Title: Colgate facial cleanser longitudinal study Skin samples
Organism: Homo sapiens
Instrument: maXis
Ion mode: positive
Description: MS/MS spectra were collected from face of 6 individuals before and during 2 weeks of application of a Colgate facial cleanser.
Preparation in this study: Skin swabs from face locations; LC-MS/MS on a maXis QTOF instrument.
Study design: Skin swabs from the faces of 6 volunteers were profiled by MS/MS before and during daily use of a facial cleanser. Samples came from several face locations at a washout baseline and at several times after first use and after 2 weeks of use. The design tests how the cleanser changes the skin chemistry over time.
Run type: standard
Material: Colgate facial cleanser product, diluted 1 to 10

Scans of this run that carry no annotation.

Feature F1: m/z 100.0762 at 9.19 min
# dominant (>50%)
100.0752
# trace (<5%)
80.2231

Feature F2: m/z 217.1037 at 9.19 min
# dominant (>50%)
217.1042
# major (20-50%)
151.9378, 192.9144
# minor (5-20%)
176.9539

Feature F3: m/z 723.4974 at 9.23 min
# dominant (>50%)
495.2681, 663.4557
# major (20-50%)
439.2028, 551.3245, 664.4578
# minor (5-20%)
327.0771, 383.1412, 496.2701, 607.3908, 608.3960

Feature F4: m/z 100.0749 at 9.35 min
# dominant (>50%)
100.0742
# minor (5-20%)
82.9389

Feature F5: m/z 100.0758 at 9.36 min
# dominant (>50%)
100.0755
# minor (5-20%)
100.1126
# trace (<5%)
100.1997

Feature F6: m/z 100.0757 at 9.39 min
# dominant (>50%)
100.0755
# minor (5-20%)
100.1115

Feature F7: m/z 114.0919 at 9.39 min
# dominant (>50%)
114.0906
# minor (5-20%)
114.0107

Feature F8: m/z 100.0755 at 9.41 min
# dominant (>50%)
100.0755
# major (20-50%)
100.1133

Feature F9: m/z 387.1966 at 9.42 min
# dominant (>50%)
385.2639, 387.2016
# major (20-50%)
263.1609, 333.2069, 341.1976, 353.1932, 385.2955
# minor (5-20%)
216.8887, 251.0287, 355.0685

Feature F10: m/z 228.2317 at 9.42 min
# dominant (>50%)
228.2308
# trace (<5%)
209.1205

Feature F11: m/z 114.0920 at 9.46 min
# dominant (>50%)
114.0929
# minor (5-20%)
113.0705, 114.0533
# trace (<5%)
114.1612

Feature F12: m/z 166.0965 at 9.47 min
# dominant (>50%)
166.0988
# minor (5-20%)
126.0566

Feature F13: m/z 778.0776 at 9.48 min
# dominant (>50%)
693.9948
# major (20-50%)
561.9764, 736.0378
# minor (5-20%)
159.1449, 228.9035, 233.1788, 277.9572, 297.9362, 449.9634, 694.9911

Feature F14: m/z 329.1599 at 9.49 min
# dominant (>50%)
99.0442, 129.0714, 283.1482, 295.2275
# major (20-50%)
311.2214

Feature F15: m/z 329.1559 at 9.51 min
# dominant (>50%)
177.1268, 209.1621, 217.8899, 251.2056, 270.2249, 270.2755, 271.1597, 287.0002, 287.0896, 288.7915

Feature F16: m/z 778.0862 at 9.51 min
# dominant (>50%)
693.9891
# major (20-50%)
233.1724, 694.9942, 736.0345, 778.0850
# minor (5-20%)
87.0420, 307.9769, 409.9330, 449.9630, 541.9637

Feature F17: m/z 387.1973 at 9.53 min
# dominant (>50%)
387.1972
# major (20-50%)
385.2559
# minor (5-20%)
163.1414, 223.0638, 239.1787, 243.1243, 287.1365, 339.3417, 341.2004, 367.3105

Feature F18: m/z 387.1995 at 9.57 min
# dominant (>50%)
387.2002
# major (20-50%)
123.0815, 297.0863, 339.3386, 385.1010
# minor (5-20%)
124.0915, 271.1055, 385.3424

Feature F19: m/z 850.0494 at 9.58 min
# dominant (>50%)
808.0032
# major (20-50%)
850.0479
# minor (5-20%)
355.0730, 563.9736, 675.9761, 808.9958, 810.0066
# trace (<5%)
299.0568, 339.9330, 451.9564

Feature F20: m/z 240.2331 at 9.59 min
# dominant (>50%)
240.2343
# minor (5-20%)
198.1361, 216.0028, 236.9257

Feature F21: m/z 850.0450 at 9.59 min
# dominant (>50%)
808.0034
# major (20-50%)
675.9802, 850.0505
# minor (5-20%)
237.9719, 245.9390, 299.0648, 411.9377, 635.9664, 655.9540, 809.0056

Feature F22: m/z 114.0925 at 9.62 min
# dominant (>50%)
114.0942
# major (20-50%)
79.0531
# trace (<5%)
102.0436

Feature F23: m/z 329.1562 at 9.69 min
# dominant (>50%)
329.1552
# major (20-50%)
127.0738, 177.1296, 195.1268, 270.2120
# minor (5-20%)
273.3212, 283.1450, 327.2149
# trace (<5%)
327.2836

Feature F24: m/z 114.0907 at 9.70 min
# dominant (>50%)
114.0914
# trace (<5%)
95.0452

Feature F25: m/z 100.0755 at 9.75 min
# dominant (>50%)
100.0738
# minor (5-20%)
100.1360, 100.1837, 100.3558

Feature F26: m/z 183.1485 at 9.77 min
# dominant (>50%)
183.1483
# minor (5-20%)
143.9634, 166.0620

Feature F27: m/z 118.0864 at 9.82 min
# dominant (>50%)
118.0888
# major (20-50%)
101.0737

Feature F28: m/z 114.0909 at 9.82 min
# dominant (>50%)
114.0896
# minor (5-20%)
114.0495
# trace (<5%)
114.3169

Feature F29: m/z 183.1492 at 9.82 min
# dominant (>50%)
156.1360, 183.1489
# major (20-50%)
93.9728, 157.1464
# minor (5-20%)
165.1235

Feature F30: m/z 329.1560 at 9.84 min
# dominant (>50%)
329.1592
# major (20-50%)
269.1330, 282.2747, 283.1542
# minor (5-20%)
254.9963, 291.1938, 313.1358
# trace (<5%)
174.8290
